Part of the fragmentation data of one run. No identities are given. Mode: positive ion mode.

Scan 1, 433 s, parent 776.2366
- 223.0424 (31)
- 284.9941 (28)
- 299.0468 (53)
- 300.0475 (15)
- 355.0590 (100)
- 356.0600 (37)
- 357.0579 (22)
- 359.0181 (44)
- 371.0907 (26)
- 429.0819 (20)

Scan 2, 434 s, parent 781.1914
- 223.0422 (2)
- 284.9944 (2)
- 299.0477 (3)
- 355.0591 (5)
- 356.0599 (3)
- 357.0571 (4)
- 359.0175 (2)
- 360.0165 (2)
- 361.0147 (2)
- 781.1914 (100)

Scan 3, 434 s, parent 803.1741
- 285.0226 (15)
- 359.0461 (54)
- 360.0469 (15)
- 467.0965 (74)
- 468.0973 (31)
- 469.0946 (22)
- 541.1180 (100)
- 542.1191 (51)
- 543.1169 (35)
- 544.1166 (13)

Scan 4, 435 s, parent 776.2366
- 223.0426 (29)
- 284.9940 (22)
- 299.0477 (51)
- 300.0492 (15)
- 355.0591 (100)
- 356.0590 (34)
- 357.0577 (23)
- 359.0177 (40)
- 371.0911 (21)
- 429.0815 (20)

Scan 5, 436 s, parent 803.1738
- 285.0221 (17)
- 359.0461 (51)
- 360.0466 (15)
- 467.0966 (72)
- 468.0974 (32)
- 469.0948 (23)
- 541.1180 (100)
- 542.1188 (50)
- 543.1167 (36)
- 544.1171 (11)

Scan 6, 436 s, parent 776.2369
- 223.0429 (35)
- 284.9928 (34)
- 299.0467 (54)
- 300.0470 (17)
- 355.0589 (100)
- 356.0592 (38)
- 357.0573 (24)
- 359.0169 (46)
- 371.0905 (28)
- 429.0811 (20)

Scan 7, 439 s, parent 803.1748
- 467.0971 (67)
- 468.0971 (32)
- 541.1206 (69)
- 542.1221 (40)
- 543.1164 (35)
- 764.5256 (35)
- 783.5410 (98)
- 783.8766 (100)
- 784.2087 (56)
- 801.5425 (61)

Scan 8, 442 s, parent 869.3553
- 764.1938 (42)
- 764.5259 (47)
- 764.8610 (25)
- 783.8755 (30)
- 827.3098 (33)
- 827.8068 (26)
- 866.2581 (50)
- 866.6038 (88)
- 866.9302 (45)
- 869.3526 (100)

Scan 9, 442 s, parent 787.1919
- 764.1921 (32)
- 764.5281 (44)
- 764.8619 (27)
- 765.1965 (14)
- 765.5297 (7)
- 783.5394 (65)
- 783.8749 (100)
- 784.2080 (65)
- 784.5447 (35)
- 784.8775 (13)

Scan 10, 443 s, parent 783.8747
- 739.7486 (4)
- 764.1934 (35)
- 764.5263 (40)
- 764.8606 (22)
- 765.1988 (9)
- 765.2692 (4)
- 765.5239 (7)
- 781.1939 (12)
- 782.1879 (11)
- 783.8736 (100)

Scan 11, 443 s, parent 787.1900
- 764.1924 (33)
- 764.5267 (38)
- 764.8616 (27)
- 765.1973 (13)
- 765.5278 (6)
- 783.5411 (64)
- 783.8752 (100)
- 784.2090 (67)
- 784.5434 (37)
- 784.8792 (13)

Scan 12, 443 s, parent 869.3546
- 721.1883 (25)
- 764.1912 (32)
- 764.5300 (33)
- 783.8727 (27)
- 827.3028 (25)
- 866.2623 (32)
- 866.5995 (58)
- 866.9349 (39)
- 867.2601 (31)
- 869.3566 (100)

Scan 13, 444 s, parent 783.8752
- 764.1927 (31)
- 764.5264 (34)
- 764.8616 (20)
- 765.1970 (10)
- 765.5255 (8)
- 780.2772 (3)
- 780.5193 (4)
- 781.1898 (10)
- 782.1913 (9)
- 783.8744 (100)

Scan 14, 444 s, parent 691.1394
- 184.8618 (2)
- 186.9689 (3)
- 225.0427 (2)
- 228.9625 (3)
- 254.9640 (2)
- 268.9796 (2)
- 357.0570 (2)
- 687.4464 (5)
- 688.4495 (5)
- 691.1391 (100)

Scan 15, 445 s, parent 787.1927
- 764.1926 (30)
- 764.5262 (37)
- 764.8611 (22)
- 765.1970 (13)
- 765.5304 (6)
- 783.5399 (61)
- 783.8748 (100)
- 784.2083 (74)
- 784.5431 (38)
- 784.8766 (15)

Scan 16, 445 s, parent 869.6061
- 721.1854 (37)
- 764.1932 (30)
- 764.5253 (25)
- 783.8745 (36)
- 784.2120 (31)
- 827.3067 (32)
- 866.2598 (45)
- 866.5974 (57)
- 866.9310 (41)
- 869.6031 (100)

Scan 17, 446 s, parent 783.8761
- 639.1021 (4)
- 764.1948 (29)
- 764.5280 (27)
- 764.8621 (16)
- 765.1967 (8)
- 765.5267 (7)
- 765.7690 (4)
- 781.1915 (8)
- 782.1929 (6)
- 783.8757 (100)

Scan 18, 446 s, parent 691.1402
- 186.9693 (2)
- 225.0400 (2)
- 228.9640 (2)
- 300.0507 (2)
- 301.0450 (2)
- 355.0593 (2)
- 357.0564 (2)
- 687.4451 (4)
- 688.4458 (4)
- 691.1403 (100)

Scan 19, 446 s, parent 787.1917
- 764.1942 (30)
- 764.5271 (32)
- 764.8625 (21)
- 765.1972 (11)
- 783.5410 (70)
- 783.8756 (100)
- 784.2082 (66)
- 784.5453 (34)
- 784.8768 (12)
- 785.2114 (6)

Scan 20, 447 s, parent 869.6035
- 721.1896 (95)
- 722.1882 (62)
- 764.1932 (50)
- 783.8746 (55)
- 827.3102 (52)
- 866.2614 (49)
- 866.5996 (100)
- 866.9266 (64)
- 867.2678 (45)
- 869.6032 (92)

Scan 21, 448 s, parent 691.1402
- 104.9561 (3)
- 184.8645 (1)
- 186.9706 (2)
- 228.9619 (2)
- 299.0470 (3)
- 300.0479 (2)
- 357.0623 (2)
- 687.4439 (6)
- 688.4485 (6)
- 691.1400 (100)

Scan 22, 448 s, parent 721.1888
- 237.0600 (11)
- 239.0626 (5)
- 299.0479 (6)
- 355.0578 (5)
- 356.0620 (7)
- 357.0569 (8)
- 361.0162 (9)
- 685.4370 (50)
- 719.4897 (7)
- 721.1874 (100)

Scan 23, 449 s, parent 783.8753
- 721.1915 (4)
- 764.1941 (17)
- 764.5270 (19)
- 764.8608 (11)
- 765.1956 (6)
- 765.5255 (7)
- 780.2739 (3)
- 780.5233 (2)
- 781.1893 (3)
- 783.8740 (100)

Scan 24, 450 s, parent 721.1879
- 237.0609 (15)
- 284.9949 (5)
- 299.0477 (10)
- 355.0563 (8)
- 357.0600 (9)
- 359.0207 (5)
- 685.4375 (74)
- 686.4403 (7)
- 719.4908 (16)
- 721.1857 (100)

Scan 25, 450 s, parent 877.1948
- 359.0467 (33)
- 433.0689 (30)
- 434.0698 (10)
- 467.0963 (37)
- 468.0982 (15)
- 541.1182 (100)
- 542.1193 (48)
- 543.1170 (35)
- 544.1181 (11)
- 615.1389 (13)

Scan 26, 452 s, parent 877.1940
- 359.0455 (28)
- 433.0677 (27)
- 467.0964 (36)
- 468.0980 (16)
- 469.0950 (11)
- 541.1175 (100)
- 542.1186 (48)
- 543.1168 (35)
- 544.1171 (12)
- 615.1392 (12)

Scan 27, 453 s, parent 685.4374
- 184.8625 (1)
- 268.9868 (1)
- 519.2567 (4)
- 520.2631 (1)
- 685.4364 (100)

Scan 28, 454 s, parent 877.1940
- 359.0461 (28)
- 433.0688 (27)
- 467.0966 (37)
- 468.0979 (15)
- 469.0956 (10)
- 541.1182 (100)
- 542.1190 (46)
- 543.1170 (33)
- 544.1171 (10)
- 615.1395 (11)

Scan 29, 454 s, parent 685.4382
- 104.9560 (1)
- 186.9705 (1)
- 254.9659 (1)
- 519.2562 (4)
- 520.2621 (1)
- 683.4259 (1)
- 685.4373 (100)

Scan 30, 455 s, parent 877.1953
- 359.0471 (29)
- 433.0694 (29)
- 434.0702 (11)
- 467.0974 (39)
- 468.0978 (14)
- 541.1193 (100)
- 542.1196 (47)
- 543.1178 (35)
- 544.1181 (11)
- 615.1397 (11)

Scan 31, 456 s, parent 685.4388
- 104.9555 (1)
- 172.9526 (1)
- 186.9713 (1)
- 519.2556 (4)
- 520.2648 (2)
- 647.3701 (1)
- 683.4329 (1)
- 685.4385 (100)

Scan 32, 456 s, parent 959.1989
- 359.0474 (21)
- 433.0693 (25)
- 455.0520 (29)
- 467.0982 (100)
- 468.0984 (39)
- 469.0973 (26)
- 541.1190 (96)
- 542.1210 (49)
- 543.1174 (32)
- 615.1439 (13)

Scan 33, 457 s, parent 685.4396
- 104.9557 (1)
- 176.0414 (1)
- 186.9712 (1)
- 268.9821 (1)
- 519.2581 (5)
- 520.2586 (1)
- 521.2738 (1)
- 647.3682 (2)
- 685.4390 (100)

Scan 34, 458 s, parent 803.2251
- 754.2558 (4)
- 783.2095 (6)
- 783.5430 (58)
- 783.8758 (49)
- 784.2099 (36)
- 784.5491 (25)
- 784.8785 (11)
- 799.5505 (8)
- 801.5402 (9)
- 803.2245 (100)

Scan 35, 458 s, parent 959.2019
- 359.0462 (23)
- 433.0706 (18)
- 455.0526 (26)
- 467.0976 (93)
- 468.0979 (36)
- 469.0964 (19)
- 541.1191 (100)
- 542.1219 (38)
- 543.1176 (32)
- 544.1210 (10)

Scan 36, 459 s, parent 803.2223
- 754.2606 (5)
- 783.2076 (6)
- 783.5397 (45)
- 783.8755 (52)
- 784.2090 (26)
- 784.5398 (17)
- 784.8831 (5)
- 799.5519 (4)
- 801.5369 (6)
- 803.2234 (100)

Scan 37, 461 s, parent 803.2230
- 754.5102 (4)
- 765.2571 (3)
- 783.5406 (48)
- 783.8746 (57)
- 784.2100 (27)
- 784.5448 (19)
- 784.8846 (4)
- 799.5533 (6)
- 801.5378 (9)
- 803.2211 (100)

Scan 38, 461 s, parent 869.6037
- 783.5409 (41)
- 783.8756 (37)
- 784.2107 (28)
- 827.5535 (29)
- 855.0945 (29)
- 866.2616 (51)
- 866.5972 (70)
- 866.9288 (54)
- 867.2686 (33)
- 869.6053 (100)

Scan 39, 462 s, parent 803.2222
- 765.5155 (4)
- 765.7694 (3)
- 783.5393 (41)
- 783.8769 (52)
- 784.2134 (26)
- 784.5432 (12)
- 784.8738 (5)
- 799.5593 (3)
- 801.5465 (4)
- 803.2216 (100)

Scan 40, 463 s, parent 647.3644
- 104.9552 (3)
- 148.8960 (1)
- 176.0414 (1)
- 184.8626 (4)
- 186.9739 (2)
- 214.9469 (2)
- 228.9615 (1)
- 254.9669 (1)
- 266.8737 (2)
- 647.3635 (100)

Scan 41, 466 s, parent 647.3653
- 104.9556 (4)
- 175.0081 (2)
- 176.0381 (2)
- 186.9710 (2)
- 228.9644 (2)
- 254.9632 (3)
- 268.9812 (3)
- 608.4229 (6)
- 609.4232 (2)
- 647.3644 (100)

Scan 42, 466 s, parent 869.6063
- 783.5405 (46)
- 783.8763 (54)
- 784.2065 (30)
- 866.1013 (37)
- 866.2656 (67)
- 866.5977 (100)
- 866.9302 (76)
- 867.2681 (45)
- 867.5908 (31)
- 869.6071 (91)

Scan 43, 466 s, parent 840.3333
- 782.8706 (4)
- 783.5401 (75)
- 783.8757 (100)
- 784.2092 (67)
- 784.5431 (30)
- 784.8754 (14)
- 785.2144 (4)
- 837.2452 (5)
- 838.5686 (4)
- 840.3326 (25)

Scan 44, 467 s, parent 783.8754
- 117.0562 (1)
- 438.2768 (1)
- 496.3238 (1)
- 780.0212 (2)
- 780.2745 (2)
- 780.5259 (2)
- 781.1895 (2)
- 782.1929 (1)
- 782.3277 (1)
- 783.8753 (100)

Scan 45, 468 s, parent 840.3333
- 686.4379 (4)
- 783.5406 (70)
- 783.8749 (100)
- 784.2091 (76)
- 784.5434 (36)
- 784.8768 (14)
- 785.2097 (5)
- 836.9034 (4)
- 837.5798 (4)
- 840.3317 (21)

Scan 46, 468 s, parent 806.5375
- 783.5396 (46)
- 783.8735 (56)
- 784.2105 (40)
- 784.5457 (20)
- 784.8772 (10)
- 802.8884 (66)
- 803.2229 (100)
- 803.5566 (76)
- 803.8911 (42)
- 804.2251 (18)

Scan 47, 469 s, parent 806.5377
- 783.5396 (50)
- 783.8740 (61)
- 784.2087 (34)
- 784.5429 (19)
- 784.8764 (8)
- 802.8868 (60)
- 803.2214 (100)
- 803.5565 (70)
- 803.8907 (33)
- 804.2264 (18)

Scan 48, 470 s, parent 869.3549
- 783.5439 (53)
- 783.8771 (59)
- 784.2089 (57)
- 855.0907 (22)
- 865.8494 (30)
- 866.2609 (49)
- 866.5978 (59)
- 866.9283 (49)
- 867.2590 (31)
- 869.3560 (100)

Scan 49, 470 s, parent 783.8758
- 438.2856 (1)
- 743.4998 (1)
- 780.0280 (2)
- 780.2766 (3)
- 780.5256 (2)
- 780.7756 (1)
- 781.1899 (2)
- 781.7617 (1)
- 782.1901 (2)
- 783.8749 (100)

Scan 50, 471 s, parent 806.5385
- 783.5405 (51)
- 783.8750 (62)
- 784.2104 (38)
- 784.5464 (19)
- 784.8786 (8)
- 802.8866 (64)
- 803.2217 (100)
- 803.5585 (68)
- 803.8918 (34)
- 804.2231 (16)

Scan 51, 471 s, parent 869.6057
- 783.5395 (29)
- 783.8759 (41)
- 784.2089 (38)
- 866.1003 (26)
- 866.2631 (33)
- 866.3549 (23)
- 866.5974 (61)
- 866.9297 (42)
- 867.5945 (30)
- 869.6050 (100)

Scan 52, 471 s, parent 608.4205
- 90.9347 (1)
- 104.9557 (9)
- 175.0097 (2)
- 176.0401 (1)
- 184.8631 (4)
- 186.9700 (7)
- 228.9625 (2)
- 268.9776 (2)
- 605.4297 (3)
- 608.4194 (100)

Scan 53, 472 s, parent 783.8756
- 389.2460 (1)
- 438.2807 (1)
- 679.4649 (1)
- 780.0248 (2)
- 780.2778 (2)
- 780.5245 (2)
- 781.1874 (1)
- 782.2014 (1)
- 782.3262 (1)
- 783.8751 (100)

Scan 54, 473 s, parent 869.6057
- 783.5417 (46)
- 783.8752 (56)
- 784.2080 (40)
- 855.3489 (26)
- 866.2650 (37)
- 866.5984 (89)
- 866.9319 (53)
- 867.2676 (27)
- 867.5980 (25)
- 869.6061 (100)

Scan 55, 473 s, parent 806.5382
- 783.5393 (45)
- 783.8752 (45)
- 784.2105 (33)
- 784.5436 (20)
- 784.8813 (6)
- 802.8885 (60)
- 803.2224 (100)
- 803.5576 (67)
- 803.8909 (38)
- 804.2261 (13)

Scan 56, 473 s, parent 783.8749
- 117.0569 (1)
- 409.2571 (1)
- 467.3058 (1)
- 525.3411 (1)
- 780.0211 (2)
- 780.2715 (2)
- 780.5206 (1)
- 781.1929 (1)
- 782.1821 (1)
- 783.8738 (100)

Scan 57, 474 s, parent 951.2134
- 433.0682 (37)
- 434.0692 (12)
- 467.0962 (32)
- 468.0989 (13)
- 507.0893 (12)
- 541.1180 (100)
- 542.1174 (52)
- 543.1169 (33)
- 544.1162 (12)
- 615.1371 (20)

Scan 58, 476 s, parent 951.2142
- 433.0678 (37)
- 434.0694 (12)
- 467.0963 (29)
- 468.0973 (13)
- 507.0896 (12)
- 541.1175 (100)
- 542.1187 (51)
- 543.1171 (31)
- 615.1390 (20)
- 616.1422 (12)

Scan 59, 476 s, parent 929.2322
- 299.0475 (7)
- 355.0578 (18)
- 356.0611 (12)
- 357.0580 (9)
- 359.0176 (7)
- 372.0920 (6)
- 430.0810 (6)
- 783.8813 (6)
- 795.1995 (7)
- 929.2308 (100)

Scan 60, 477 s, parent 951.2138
- 433.0682 (39)
- 434.0700 (12)
- 467.0970 (30)
- 468.0983 (12)
- 507.0904 (13)
- 541.1176 (100)
- 542.1188 (46)
- 543.1169 (37)
- 615.1407 (21)
- 616.1403 (13)

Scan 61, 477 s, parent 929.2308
- 223.0431 (5)
- 299.0499 (7)
- 355.0586 (24)
- 356.0599 (13)
- 357.0571 (11)
- 359.0178 (8)
- 371.0924 (7)
- 372.0916 (5)
- 431.0817 (5)
- 929.2304 (100)

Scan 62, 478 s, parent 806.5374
- 783.5389 (36)
- 783.8736 (43)
- 784.2104 (31)
- 784.5428 (17)
- 784.8759 (7)
- 802.8875 (60)
- 803.2217 (100)
- 803.5566 (69)
- 803.8906 (40)
- 804.2249 (16)

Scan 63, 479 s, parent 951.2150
- 433.0695 (39)
- 434.0698 (13)
- 467.0966 (30)
- 468.0978 (13)
- 507.0916 (13)
- 541.1187 (100)
- 542.1194 (48)
- 543.1176 (34)
- 615.1396 (22)
- 616.1421 (12)

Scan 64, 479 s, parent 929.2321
- 299.0467 (8)
- 355.0593 (23)
- 356.0605 (14)
- 357.0579 (10)
- 359.0172 (7)
- 360.0189 (6)
- 371.0909 (6)
- 372.0919 (6)
- 430.0806 (7)
- 929.2334 (100)

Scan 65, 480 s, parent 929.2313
- 299.0458 (11)
- 355.0587 (25)
- 356.0613 (18)
- 357.0569 (15)
- 359.0180 (12)
- 360.0182 (8)
- 361.0155 (6)
- 371.0899 (10)
- 430.0831 (6)
- 929.2310 (100)

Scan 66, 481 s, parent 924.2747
- 223.0425 (14)
- 284.9951 (18)
- 299.0474 (34)
- 355.0589 (100)
- 356.0604 (32)
- 357.0576 (17)
- 359.0182 (34)
- 371.0913 (31)
- 372.0909 (13)
- 429.0816 (33)

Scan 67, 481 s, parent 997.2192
- 433.0694 (49)
- 467.0971 (30)
- 541.1165 (100)
- 542.1184 (46)
- 543.1192 (34)
- 615.1395 (23)
- 929.2304 (72)
- 930.2294 (60)
- 931.2303 (59)
- 932.2275 (35)

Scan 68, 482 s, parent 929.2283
- 223.0417 (7)
- 299.0467 (10)
- 355.0585 (23)
- 356.0588 (17)
- 357.0577 (14)
- 359.0176 (10)
- 360.0160 (7)
- 361.0165 (7)
- 371.0910 (7)
- 929.2285 (100)

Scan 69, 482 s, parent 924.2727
- 223.0418 (17)
- 284.9938 (17)
- 299.0454 (41)
- 355.0585 (100)
- 356.0584 (40)
- 357.0570 (23)
- 359.0163 (40)
- 371.0905 (37)
- 372.0889 (16)
- 429.0810 (39)

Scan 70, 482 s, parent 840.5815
- 783.5361 (76)
- 783.8722 (100)
- 784.2053 (88)
- 784.5437 (39)
- 784.8735 (11)
- 822.5601 (8)
- 836.9135 (11)
- 837.2453 (12)
- 837.5720 (9)
- 840.5798 (32)

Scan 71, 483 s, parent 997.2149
- 433.0670 (43)
- 467.0952 (25)
- 541.1169 (100)
- 542.1168 (47)
- 543.1140 (36)
- 615.1345 (25)
- 929.2262 (79)
- 930.2292 (60)
- 931.2277 (56)
- 932.2271 (35)

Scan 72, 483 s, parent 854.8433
- 802.8842 (85)
- 803.2235 (89)
- 803.5514 (69)
- 803.8880 (31)
- 840.3281 (23)
- 851.5812 (25)
- 851.9207 (28)
- 852.5833 (22)
- 852.8241 (19)
- 854.8411 (100)

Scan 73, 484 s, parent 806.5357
- 783.5402 (20)
- 783.8738 (25)
- 784.2089 (17)
- 784.5407 (7)
- 802.8857 (65)
- 803.2206 (100)
- 803.5558 (75)
- 803.8910 (35)
- 804.2225 (17)
- 804.5590 (9)

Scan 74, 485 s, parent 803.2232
- 438.2834 (1)
- 496.3257 (1)
- 779.7694 (1)
- 780.0199 (2)
- 783.5414 (14)
- 783.8741 (20)
- 784.2093 (10)
- 784.5445 (5)
- 784.8735 (2)
- 803.2222 (100)

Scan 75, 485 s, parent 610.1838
- 167.0291 (23)
- 221.0631 (17)
- 239.0753 (59)
- 284.9945 (57)
- 299.0460 (56)
- 300.0482 (20)
- 355.0583 (100)
- 356.0595 (43)
- 357.0572 (28)
- 418.9878 (17)

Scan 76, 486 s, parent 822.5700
- 685.4355 (13)
- 779.7745 (14)
- 780.0258 (14)
- 802.8881 (69)
- 803.2213 (69)
- 803.5567 (46)
- 803.8908 (22)
- 804.2272 (11)
- 805.2916 (14)
- 822.5696 (100)

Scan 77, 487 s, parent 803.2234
- 467.3054 (2)
- 758.0092 (2)
- 758.5142 (2)
- 783.2820 (2)
- 783.5397 (14)
- 783.8752 (16)
- 784.2067 (10)
- 784.5482 (5)
- 784.8810 (2)
- 803.2220 (100)

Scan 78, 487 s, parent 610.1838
- 149.0157 (18)
- 167.0276 (20)
- 221.0627 (19)
- 239.0755 (50)
- 284.9940 (49)
- 299.0475 (52)
- 355.0587 (100)
- 356.0601 (35)
- 357.0558 (22)
- 418.9887 (21)

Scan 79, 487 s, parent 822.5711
- 158.1265 (9)
- 685.4377 (11)
- 780.2775 (9)
- 802.5491 (12)
- 802.8890 (54)
- 803.2238 (63)
- 803.5558 (43)
- 803.8839 (17)
- 804.2228 (9)
- 822.5691 (100)

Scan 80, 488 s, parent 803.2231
- 525.3505 (1)
- 757.9994 (1)
- 780.2764 (1)
- 780.5334 (1)
- 783.5386 (11)
- 783.8735 (10)
- 784.2044 (6)
- 784.5428 (3)
- 784.8727 (3)
- 803.2222 (100)

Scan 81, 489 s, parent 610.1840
- 149.0164 (21)
- 167.0286 (23)
- 221.0628 (20)
- 239.0759 (41)
- 284.9946 (50)
- 299.0468 (47)
- 355.0591 (100)
- 356.0608 (38)
- 357.0567 (26)
- 418.9874 (16)

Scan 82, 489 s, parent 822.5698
- 158.1269 (10)
- 779.7755 (9)
- 802.8893 (45)
- 803.2209 (62)
- 803.5549 (46)
- 803.8928 (15)
- 805.5441 (11)
- 819.8024 (14)
- 820.0540 (9)
- 822.5723 (100)

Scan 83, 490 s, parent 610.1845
- 149.0159 (21)
- 167.0289 (27)
- 221.0630 (22)
- 239.0753 (61)
- 284.9932 (52)
- 299.0471 (50)
- 355.0591 (100)
- 356.0603 (43)
- 357.0583 (25)
- 418.9872 (21)

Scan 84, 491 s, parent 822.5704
- 158.1263 (12)
- 685.4371 (23)
- 779.7746 (10)
- 802.8900 (52)
- 803.2234 (60)
- 803.5573 (33)
- 803.8868 (19)
- 804.2313 (9)
- 820.3107 (8)
- 822.5711 (100)

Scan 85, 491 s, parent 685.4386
- 519.2574 (1)
- 685.4378 (100)

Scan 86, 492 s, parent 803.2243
- 389.2439 (1)
- 409.2567 (1)
- 438.2812 (2)
- 779.7689 (1)
- 780.2669 (1)
- 783.5408 (6)
- 783.8755 (7)
- 784.2123 (4)
- 784.5463 (2)
- 803.2227 (100)

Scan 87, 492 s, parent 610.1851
- 149.0159 (16)
- 167.0288 (26)
- 221.0636 (19)
- 239.0761 (45)
- 284.9948 (49)
- 299.0473 (54)
- 355.0592 (100)
- 356.0593 (38)
- 357.0571 (22)
- 418.9877 (17)

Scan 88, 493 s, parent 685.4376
- 685.4374 (100)

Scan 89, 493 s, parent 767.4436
- 101.0335 (1)
- 102.0907 (9)
- 104.9565 (1)
- 519.2609 (1)
- 685.4381 (100)
- 686.4404 (49)
- 687.4427 (14)
- 688.4489 (2)
- 703.4410 (1)
- 764.5229 (1)

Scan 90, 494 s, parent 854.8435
- 686.4406 (21)
- 687.4430 (36)
- 802.8874 (80)
- 803.2207 (100)
- 803.5558 (64)
- 803.8923 (32)
- 851.5872 (40)
- 851.9194 (35)
- 852.2549 (22)
- 854.8434 (68)

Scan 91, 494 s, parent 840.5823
- 686.4376 (59)
- 687.4430 (62)
- 783.5388 (63)
- 783.8753 (80)
- 784.2117 (56)
- 822.2338 (38)
- 836.9101 (37)
- 837.2474 (63)
- 837.5865 (40)
- 840.5851 (100)

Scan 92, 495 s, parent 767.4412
- 101.0330 (1)
- 102.0913 (8)
- 685.4365 (100)
- 686.4395 (51)
- 687.4426 (14)
- 688.4462 (2)
- 703.4447 (1)
- 764.1882 (1)
- 764.5137 (1)

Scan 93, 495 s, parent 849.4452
- 104.9564 (6)
- 685.4368 (100)
- 686.4403 (42)
- 687.4453 (10)
- 802.8879 (9)
- 803.2222 (8)
- 803.5551 (7)
- 822.2371 (5)
- 822.9037 (5)
- 823.2336 (5)

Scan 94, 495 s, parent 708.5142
- 439.1985 (14)
- 440.2027 (8)
- 495.2607 (94)
- 496.2674 (28)
- 551.3241 (100)
- 552.3275 (45)
- 607.3884 (82)
- 608.3954 (34)
- 663.4523 (41)
- 664.4562 (21)

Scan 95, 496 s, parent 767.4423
- 101.0352 (1)
- 102.0911 (9)
- 104.9572 (1)
- 685.4370 (100)
- 686.4396 (51)
- 687.4454 (12)
- 688.4450 (2)
- 703.4467 (1)

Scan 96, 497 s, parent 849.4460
- 104.9561 (4)
- 685.4377 (100)
- 686.4399 (51)
- 687.4432 (12)
- 802.8840 (7)
- 803.2216 (9)
- 803.5587 (7)
- 803.8962 (4)
- 822.5721 (5)
- 822.9048 (6)

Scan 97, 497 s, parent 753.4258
- 88.0723 (10)
- 519.2613 (1)
- 685.4374 (100)
- 686.4404 (57)
- 687.4454 (13)
- 688.4456 (2)
- 703.4419 (1)
- 749.8530 (2)
- 750.1750 (2)
- 750.5057 (1)

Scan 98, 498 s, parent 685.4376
- 685.4376 (100)

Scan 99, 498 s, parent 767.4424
- 102.0910 (10)
- 104.9568 (1)
- 685.4377 (100)
- 686.4410 (50)
- 687.4423 (12)
- 688.4489 (2)
- 703.4414 (1)

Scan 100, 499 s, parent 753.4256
- 88.0729 (11)
- 685.4366 (100)
- 686.4406 (51)
- 687.4427 (13)
- 688.4499 (2)
- 703.4465 (2)
- 704.4615 (1)
- 749.8461 (2)
- 750.5208 (2)
- 750.8472 (1)

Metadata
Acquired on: impact HD
Sample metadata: run type: blank
Study: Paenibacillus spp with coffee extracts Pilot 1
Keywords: Paenibacillus, Coffee
Repository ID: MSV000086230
